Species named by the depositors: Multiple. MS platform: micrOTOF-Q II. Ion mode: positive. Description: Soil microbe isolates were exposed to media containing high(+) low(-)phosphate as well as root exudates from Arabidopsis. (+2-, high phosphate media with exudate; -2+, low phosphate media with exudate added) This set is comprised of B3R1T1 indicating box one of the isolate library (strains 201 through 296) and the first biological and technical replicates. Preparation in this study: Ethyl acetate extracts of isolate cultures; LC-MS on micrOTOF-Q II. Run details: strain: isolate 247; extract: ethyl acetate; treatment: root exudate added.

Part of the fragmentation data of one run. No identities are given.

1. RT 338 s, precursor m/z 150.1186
| m/z | rel. int. |
|---|---|
| 120.0735 | 40 |
| 134.0911 | 205 |
| 135.0993 | 999 |
| 136.1028 | 120 |

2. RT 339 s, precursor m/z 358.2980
| m/z | rel. int. |
|---|---|
| 342.2750 | 999 |
| 343.2822 | 749 |

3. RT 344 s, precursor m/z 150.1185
| m/z | rel. int. |
|---|---|
| 120.0727 | 41 |
| 134.0913 | 168 |
| 135.0991 | 999 |
| 136.1014 | 93 |

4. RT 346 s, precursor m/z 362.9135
| m/z | rel. int. |
|---|---|
| 158.9608 | 999 |
| 226.9385 | 615 |
| 361.2667 | 250 |

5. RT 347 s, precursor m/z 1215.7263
| m/z | rel. int. |
|---|---|
| 263.2035 | 37 |
| 313.1763 | 602 |
| 314.1814 | 46 |
| 553.3835 | 999 |
| 554.3906 | 247 |
| 555.3868 | 62 |
| 681.4642 | 30 |
| 683.4090 | 46 |
| 685.4109 | 53 |

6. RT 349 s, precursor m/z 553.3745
| m/z | rel. int. |
|---|---|
| 263.1984 | 38 |
| 313.1837 | 999 |
| 314.1849 | 121 |
| 315.1800 | 35 |

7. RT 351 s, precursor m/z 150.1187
| m/z | rel. int. |
|---|---|
| 134.0896 | 88 |
| 135.0984 | 634 |
| 136.1035 | 53 |
| 150.1225 | 999 |

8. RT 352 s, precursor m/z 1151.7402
| m/z | rel. int. |
|---|---|
| 226.9456 | 52 |
| 263.2002 | 41 |
| 313.1841 | 289 |
| 314.1848 | 133 |
| 315.1898 | 69 |
| 362.2379 | 59 |
| 362.9106 | 41 |
| 553.3878 | 999 |
| 554.3892 | 311 |
| 555.3937 | 143 |
| 569.3810 | 85 |
| 623.4969 | 55 |

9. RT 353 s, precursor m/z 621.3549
| m/z | rel. int. |
|---|---|
| 150.1225 | 438 |
| 151.1312 | 52 |
| 313.1832 | 999 |
| 314.1843 | 146 |
| 340.3574 | 123 |
| 497.2942 | 60 |
| 553.3903 | 572 |
| 554.3947 | 344 |
| 555.4004 | 108 |
| 577.4650 | 92 |
| 579.4689 | 127 |
| 619.4865 | 69 |

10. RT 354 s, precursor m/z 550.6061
| m/z | rel. int. |
|---|---|
| 263.1985 | 41 |
| 313.1803 | 999 |
| 314.1807 | 51 |

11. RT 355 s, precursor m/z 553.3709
| m/z | rel. int. |
|---|---|
| 263.2001 | 49 |
| 313.1831 | 999 |
| 314.1852 | 130 |
| 315.1816 | 65 |
| 550.6285 | 348 |
| 551.6333 | 250 |

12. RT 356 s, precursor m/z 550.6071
| m/z | rel. int. |
|---|---|
| 263.1961 | 76 |
| 298.3421 | 46 |
| 313.1828 | 999 |
| 314.1873 | 73 |
